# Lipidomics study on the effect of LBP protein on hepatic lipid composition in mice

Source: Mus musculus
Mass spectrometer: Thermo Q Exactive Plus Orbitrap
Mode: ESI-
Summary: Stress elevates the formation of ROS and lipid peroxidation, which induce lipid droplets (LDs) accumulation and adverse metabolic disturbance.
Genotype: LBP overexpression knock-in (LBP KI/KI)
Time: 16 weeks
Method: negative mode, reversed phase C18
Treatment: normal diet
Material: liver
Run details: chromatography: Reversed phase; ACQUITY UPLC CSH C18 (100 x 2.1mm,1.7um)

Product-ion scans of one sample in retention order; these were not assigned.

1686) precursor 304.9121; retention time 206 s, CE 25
Mass | norm. int. %
----- | -----
146.959 | 16
174.954 | 100
304.913 | 4

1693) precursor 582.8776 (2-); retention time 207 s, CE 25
Mass | norm. int. %
----- | -----
174.955 | 54
230.622 | 9
242.942 | 68
297.279 | 53
310.864 | 21
310.929 | 29
378.854 | 39
378.908 | 11
446.841 | 27
522.353 | 100

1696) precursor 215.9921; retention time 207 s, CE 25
Mass | norm. int. %
----- | -----
144.007 | 2
215.991 | 100

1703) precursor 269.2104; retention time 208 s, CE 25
Mass | norm. int. %
----- | -----
77.073 | 2
89.023 | 5
110.928 | 2
112.938 | 2
132.977 | 10
200.952 | 8
200.970 | 2
225.220 | 2
251.197 | 3
269.210 | 100

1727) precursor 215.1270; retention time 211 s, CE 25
Mass | norm. int. %
----- | -----
214.958 | 1
215.008 | 100
215.047 | 1
215.056 | 1
215.126 | 1

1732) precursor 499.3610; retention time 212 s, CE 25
Mass | norm. int. %
----- | -----
125.095 | 76
174.954 | 8
187.096 | 40
226.963 | 8
243.121 | 44
255.231 | 100
261.133 | 47
294.887 | 36
362.877 | 11
499.361 | 62

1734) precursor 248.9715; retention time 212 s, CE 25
Mass | norm. int. %
----- | -----
112.984 | 94
152.916 | 3
180.910 | 73
198.921 | 4
248.971 | 100

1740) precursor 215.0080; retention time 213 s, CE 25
Mass | norm. int. %
----- | -----
214.959 | 1
215.008 | 100
215.047 | 1
215.057 | 1

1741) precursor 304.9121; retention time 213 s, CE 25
Mass | norm. int. %
----- | -----
146.959 | 18
158.977 | 3
174.954 | 100
304.912 | 4

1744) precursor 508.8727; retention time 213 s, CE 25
Mass | norm. int. %
----- | -----
132.825 | 4
167.984 | 4
174.954 | 44
222.259 | 4
224.067 | 7
243.297 | 5
283.262 | 63
304.912 | 100
310.868 | 11

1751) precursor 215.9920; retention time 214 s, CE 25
Mass | norm. int. %
----- | -----
144.007 | 2
215.991 | 100

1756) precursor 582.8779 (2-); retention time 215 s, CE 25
Mass | norm. int. %
----- | -----
174.954 | 42
227.195 | 28
242.942 | 65
297.277 | 61
301.556 | 19
310.867 | 34
310.931 | 19
378.855 | 34
446.838 | 37
522.355 | 100

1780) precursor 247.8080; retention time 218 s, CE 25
Mass | norm. int. %
----- | -----
91.755 | 4
98.258 | 4
180.032 | 5
228.381 | 9
247.808 | 100

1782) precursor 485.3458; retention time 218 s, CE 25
Mass | norm. int. %
----- | -----
111.080 | 100
112.154 | 16
173.080 | 49
229.107 | 57
247.118 | 63
255.230 | 91
336.347 | 16
353.003 | 17
419.405 | 17
485.346 | 45

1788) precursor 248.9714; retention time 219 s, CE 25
Mass | norm. int. %
----- | -----
112.984 | 62
136.908 | 4
152.916 | 2
180.910 | 44
198.921 | 2
248.971 | 100

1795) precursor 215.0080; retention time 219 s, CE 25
Mass | norm. int. %
----- | -----
214.959 | 1
214.969 | 1
215.008 | 100
215.047 | 1
215.057 | 1

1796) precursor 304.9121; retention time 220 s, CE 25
Mass | norm. int. %
----- | -----
146.959 | 17
158.977 | 3
174.954 | 100
304.912 | 4

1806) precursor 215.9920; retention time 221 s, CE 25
Mass | norm. int. %
----- | -----
144.007 | 2
172.002 | 1
215.992 | 100

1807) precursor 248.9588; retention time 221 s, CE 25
Mass | norm. int. %
----- | -----
112.984 | 100
180.910 | 66
198.921 | 4
220.903 | 4

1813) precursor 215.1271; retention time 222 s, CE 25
Mass | norm. int. %
----- | -----
214.958 | 1
215.008 | 100
215.047 | 1
215.056 | 1
215.127 | 1

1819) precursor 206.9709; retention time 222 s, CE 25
Mass | norm. int. %
----- | -----
118.991 | 17
161.044 | 5
162.981 | 100
206.971 | 43

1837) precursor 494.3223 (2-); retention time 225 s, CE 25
Mass | norm. int. %
----- | -----
76.350 | 9
139.018 | 8
196.036 | 14
294.845 | 9
297.277 | 100
304.911 | 7
448.238 | 13
466.243 | 15
494.322 | 88
717.676 | 10

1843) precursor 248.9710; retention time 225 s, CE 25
Mass | norm. int. %
----- | -----
112.984 | 97
180.910 | 70
198.921 | 4
248.971 | 100

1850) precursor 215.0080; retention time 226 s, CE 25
Mass | norm. int. %
----- | -----
214.969 | 1
215.008 | 100
215.047 | 1
215.057 | 1
215.126 | 1

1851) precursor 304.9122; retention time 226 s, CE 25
Mass | norm. int. %
----- | -----
146.959 | 18
158.977 | 4
174.954 | 100
304.911 | 4

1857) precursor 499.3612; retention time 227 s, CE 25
Mass | norm. int. %
----- | -----
125.095 | 82
158.976 | 14
174.954 | 23
187.096 | 45
243.122 | 41
255.231 | 100
261.132 | 45
294.885 | 51
304.913 | 15
499.364 | 52

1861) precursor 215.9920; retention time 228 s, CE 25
Mass | norm. int. %
----- | -----
144.007 | 2
215.992 | 100

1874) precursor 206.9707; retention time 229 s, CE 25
Mass | norm. int. %
----- | -----
118.991 | 14
161.044 | 5
162.981 | 100
206.971 | 45

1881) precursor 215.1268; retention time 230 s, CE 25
Mass | norm. int. %
----- | -----
214.958 | 1
215.008 | 100
215.047 | 1
215.056 | 1
215.126 | 1

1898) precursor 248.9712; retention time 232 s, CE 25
Mass | norm. int. %
----- | -----
112.984 | 73
180.910 | 48
248.971 | 100

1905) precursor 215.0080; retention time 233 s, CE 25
Mass | norm. int. %
----- | -----
214.959 | 1
214.969 | 1
215.008 | 100
215.047 | 1
215.057 | 1
215.125 | 1

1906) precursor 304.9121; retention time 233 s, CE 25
Mass | norm. int. %
----- | -----
146.959 | 17
174.954 | 100
304.912 | 4

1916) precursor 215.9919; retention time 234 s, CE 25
Mass | norm. int. %
----- | -----
144.007 | 2
215.991 | 100

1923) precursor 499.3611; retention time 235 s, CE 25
Mass | norm. int. %
----- | -----
125.095 | 95
164.926 | 13
174.955 | 16
187.096 | 40
243.122 | 52
255.230 | 100
261.132 | 55
294.885 | 56
304.914 | 13
499.360 | 56

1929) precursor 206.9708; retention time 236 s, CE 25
Mass | norm. int. %
----- | -----
118.991 | 15
161.043 | 5
162.981 | 100
206.971 | 44

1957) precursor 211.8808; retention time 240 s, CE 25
Mass | norm. int. %
----- | -----
126.903 | 100
154.060 | 5
211.881 | 26

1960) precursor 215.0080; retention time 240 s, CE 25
Mass | norm. int. %
----- | -----
214.958 | 1
215.008 | 100
215.056 | 1
215.126 | 1

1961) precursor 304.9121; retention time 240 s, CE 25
Mass | norm. int. %
----- | -----
146.959 | 18
158.977 | 4
174.954 | 100
304.910 | 4

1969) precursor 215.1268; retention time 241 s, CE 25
Mass | norm. int. %
----- | -----
214.958 | 1
215.008 | 100
215.047 | 1
215.056 | 1
215.126 | 1

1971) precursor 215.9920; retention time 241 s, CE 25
Mass | norm. int. %
----- | -----
144.007 | 2
215.992 | 100

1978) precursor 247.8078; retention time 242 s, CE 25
Mass | norm. int. %
----- | -----
135.912 | 3
162.017 | 4
223.094 | 2
229.864 | 3
247.808 | 100

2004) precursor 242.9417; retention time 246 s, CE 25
Mass | norm. int. %
----- | -----
146.959 | 28
174.954 | 100

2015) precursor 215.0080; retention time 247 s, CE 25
Mass | norm. int. %
----- | -----
214.959 | 1
215.008 | 100
215.047 | 1
215.057 | 1

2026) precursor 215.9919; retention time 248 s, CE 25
Mass | norm. int. %
----- | -----
144.007 | 2
215.992 | 100

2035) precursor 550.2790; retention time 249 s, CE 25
Mass | norm. int. %
----- | -----
96.959 | 4
102.006 | 4
183.125 | 4
247.136 | 4
465.301 | 100
466.303 | 7
482.377 | 4
550.278 | 68

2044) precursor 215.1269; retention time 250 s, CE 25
Mass | norm. int. %
----- | -----
214.958 | 1
215.008 | 100
215.047 | 1
215.056 | 1
215.126 | 1

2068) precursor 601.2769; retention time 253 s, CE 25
Mass | norm. int. %
----- | -----
111.082 | 16
111.090 | 14
305.718 | 13
432.419 | 13
465.301 | 100

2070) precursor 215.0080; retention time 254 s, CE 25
Mass | norm. int. %
----- | -----
214.969 | 1
215.008 | 100
215.047 | 1
215.057 | 1

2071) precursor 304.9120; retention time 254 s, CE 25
Mass | norm. int. %
----- | -----
146.959 | 16
158.977 | 5
174.954 | 100
304.912 | 4

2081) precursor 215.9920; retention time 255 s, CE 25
Mass | norm. int. %
----- | -----
144.007 | 2
215.992 | 100

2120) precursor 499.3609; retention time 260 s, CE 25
Mass | norm. int. %
----- | -----
125.095 | 96
174.955 | 10
187.095 | 54
243.122 | 35
255.231 | 100
261.132 | 39
278.913 | 8
294.885 | 33
304.911 | 13
499.362 | 39

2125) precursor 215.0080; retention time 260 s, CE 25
Mass | norm. int. %
----- | -----
214.958 | 1
215.008 | 100
215.127 | 1

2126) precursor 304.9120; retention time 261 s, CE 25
Mass | norm. int. %
----- | -----
146.959 | 18
158.976 | 5
174.954 | 100
304.914 | 4

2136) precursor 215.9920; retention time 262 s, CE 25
Mass | norm. int. %
----- | -----
144.007 | 3
215.992 | 100

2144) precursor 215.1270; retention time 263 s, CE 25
Mass | norm. int. %
----- | -----
214.959 | 1
215.008 | 100
215.046 | 1
215.057 | 1
215.126 | 1

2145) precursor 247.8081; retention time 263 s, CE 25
Mass | norm. int. %
----- | -----
145.014 | 2
247.808 | 100

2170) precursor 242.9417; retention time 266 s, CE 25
Mass | norm. int. %
----- | -----
146.959 | 30
174.954 | 100

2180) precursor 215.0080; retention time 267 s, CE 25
Mass | norm. int. %
----- | -----
214.959 | 1
214.969 | 1
215.008 | 100
215.047 | 1
215.057 | 1
215.126 | 1

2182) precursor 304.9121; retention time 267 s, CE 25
Mass | norm. int. %
----- | -----
146.959 | 18
158.977 | 5
174.954 | 100
304.912 | 4

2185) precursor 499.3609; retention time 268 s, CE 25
Mass | norm. int. %
----- | -----
125.095 | 93
187.095 | 53
243.123 | 48
250.895 | 14
255.230 | 100
261.132 | 64
278.914 | 14
294.885 | 71
304.912 | 19
499.362 | 41

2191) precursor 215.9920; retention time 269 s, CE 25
Mass | norm. int. %
----- | -----
144.007 | 2
215.992 | 100

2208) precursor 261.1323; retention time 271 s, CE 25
Mass | norm. int. %
----- | -----
90.932 | 7
125.095 | 42
126.903 | 11
146.922 | 7
159.962 | 4
187.096 | 100
192.926 | 4
214.925 | 14
261.132 | 51

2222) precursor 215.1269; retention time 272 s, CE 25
Mass | norm. int. %
----- | -----
214.959 | 1
215.008 | 100
215.047 | 1
215.057 | 1
215.126 | 1

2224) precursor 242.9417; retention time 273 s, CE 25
Mass | norm. int. %
----- | -----
146.959 | 30
174.954 | 100

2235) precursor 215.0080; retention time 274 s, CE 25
Mass | norm. int. %
----- | -----
214.958 | 1
215.008 | 100
215.126 | 1

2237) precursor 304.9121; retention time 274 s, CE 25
Mass | norm. int. %
----- | -----
146.959 | 17
158.977 | 4
174.954 | 100
304.912 | 4

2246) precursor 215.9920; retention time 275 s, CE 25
Mass | norm. int. %
----- | -----
144.007 | 2
215.992 | 100

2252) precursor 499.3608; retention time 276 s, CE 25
Mass | norm. int. %
----- | -----
125.095 | 94
174.955 | 21
187.096 | 52
243.122 | 47
255.231 | 100
261.133 | 44
294.886 | 60
304.911 | 13
362.877 | 14
499.362 | 61

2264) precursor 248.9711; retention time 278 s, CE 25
Mass | norm. int. %
----- | -----
112.984 | 94
136.908 | 3
180.910 | 60
198.921 | 3
248.971 | 100

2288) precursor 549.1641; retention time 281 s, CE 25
Mass | norm. int. %
----- | -----
81.474 | 72
102.048 | 75
126.222 | 79
159.333 | 100
201.964 | 74
301.555 | 84
397.627 | 80

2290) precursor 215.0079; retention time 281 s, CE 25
Mass | norm. int. %
----- | -----
214.959 | 1
215.008 | 100
215.047 | 1
215.057 | 1

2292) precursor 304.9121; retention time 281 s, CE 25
Mass | norm. int. %
----- | -----
146.959 | 15
158.977 | 3
174.954 | 100
304.913 | 4

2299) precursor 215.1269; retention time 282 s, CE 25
Mass | norm. int. %
----- | -----
214.959 | 1
214.969 | 1
215.008 | 100
215.047 | 1
215.057 | 1
215.126 | 1

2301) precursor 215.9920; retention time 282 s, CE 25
Mass | norm. int. %
----- | -----
144.007 | 2
215.992 | 100

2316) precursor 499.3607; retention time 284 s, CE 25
Mass | norm. int. %
----- | -----
125.095 | 100
164.925 | 8
174.954 | 13
187.096 | 43
243.121 | 43
250.895 | 9
255.231 | 93
261.132 | 50
294.886 | 38
499.364 | 48

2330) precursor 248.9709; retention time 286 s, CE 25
Mass | norm. int. %
----- | -----
112.984 | 76
136.908 | 3
180.910 | 47
198.922 | 3
248.971 | 100

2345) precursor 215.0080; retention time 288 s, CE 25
Mass | norm. int. %
----- | -----
214.959 | 1
215.008 | 100
215.046 | 1
215.057 | 1
215.126 | 1

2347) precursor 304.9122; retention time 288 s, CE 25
Mass | norm. int. %
----- | -----
146.959 | 17
158.977 | 4
174.954 | 100
304.912 | 5

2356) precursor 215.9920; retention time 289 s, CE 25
Mass | norm. int. %
----- | -----
144.007 | 2
215.991 | 100

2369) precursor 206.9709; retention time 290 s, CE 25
Mass | norm. int. %
----- | -----
118.991 | 15
161.043 | 3
162.981 | 100
206.971 | 46

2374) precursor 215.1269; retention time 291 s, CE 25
Mass | norm. int. %
----- | -----
214.959 | 1
214.969 | 1
215.008 | 100
215.047 | 1
215.057 | 1
215.126 | 1

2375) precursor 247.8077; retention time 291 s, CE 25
Mass | norm. int. %
----- | -----
109.968 | 4
180.975 | 4
229.883 | 7
247.808 | 100

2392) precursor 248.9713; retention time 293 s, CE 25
Mass | norm. int. %
----- | -----
112.984 | 68
136.908 | 3
180.911 | 38
198.921 | 2
227.237 | 2
248.971 | 100

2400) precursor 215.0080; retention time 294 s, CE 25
Mass | norm. int. %
----- | -----
214.959 | 1
214.969 | 1
215.008 | 100
215.047 | 1
215.057 | 1
215.071 | 1
215.126 | 1

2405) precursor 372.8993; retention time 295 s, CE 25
Mass | norm. int. %
----- | -----
158.976 | 4
174.954 | 100
189.008 | 4
190.873 | 4
304.911 | 54

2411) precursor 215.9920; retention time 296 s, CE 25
Mass | norm. int. %
----- | -----
144.007 | 2
215.992 | 100

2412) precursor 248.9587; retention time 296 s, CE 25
Mass | norm. int. %
----- | -----
112.984 | 100
180.910 | 59
198.921 | 3

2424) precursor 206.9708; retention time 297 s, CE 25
Mass | norm. int. %
----- | -----
118.991 | 14
161.044 | 3
162.981 | 100
206.971 | 44

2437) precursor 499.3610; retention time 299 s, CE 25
Mass | norm. int. %
----- | -----
125.095 | 91
158.976 | 15
174.954 | 17
187.096 | 57
226.965 | 14
243.122 | 36
255.231 | 100
261.132 | 49
294.886 | 44
499.364 | 48

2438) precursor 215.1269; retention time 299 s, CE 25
Mass | norm. int. %
----- | -----
214.958 | 1
215.008 | 100
215.047 | 1
215.057 | 1
215.126 | 1

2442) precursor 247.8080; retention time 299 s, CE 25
Mass | norm. int. %
----- | -----
103.004 | 3
135.911 | 4
174.083 | 4
247.808 | 100

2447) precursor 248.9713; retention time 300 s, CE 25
Mass | norm. int. %
----- | -----
112.984 | 100
136.908 | 5
180.911 | 57
248.971 | 99

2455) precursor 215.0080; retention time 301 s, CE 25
Mass | norm. int. %
----- | -----
214.959 | 1
215.008 | 100
215.047 | 1
215.057 | 1
215.126 | 1

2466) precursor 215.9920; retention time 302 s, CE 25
Mass | norm. int. %
----- | -----
144.007 | 2
215.992 | 100

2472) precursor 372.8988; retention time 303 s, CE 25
Mass | norm. int. %
----- | -----
138.901 | 4
174.954 | 100
229.455 | 5
301.536 | 6
304.912 | 50

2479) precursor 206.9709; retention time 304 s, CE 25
Mass | norm. int. %
----- | -----
118.991 | 16
161.044 | 4
162.981 | 100
206.971 | 43

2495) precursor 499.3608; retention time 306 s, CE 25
Mass | norm. int. %
----- | -----
125.095 | 89
158.977 | 13
187.095 | 51
226.902 | 27
226.962 | 12
243.121 | 35
255.231 | 100
261.132 | 53
294.885 | 58
499.361 | 58

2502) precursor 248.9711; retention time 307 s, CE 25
Mass | norm. int. %
----- | -----
112.984 | 52
136.908 | 2
180.910 | 26
198.921 | 2
248.971 | 100

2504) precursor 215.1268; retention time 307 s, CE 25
Mass | norm. int. %
----- | -----
214.959 | 1
215.008 | 100
215.047 | 1
215.056 | 1
215.126 | 1

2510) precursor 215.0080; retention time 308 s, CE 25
Mass | norm. int. %
----- | -----
214.958 | 1
215.008 | 100
215.056 | 1
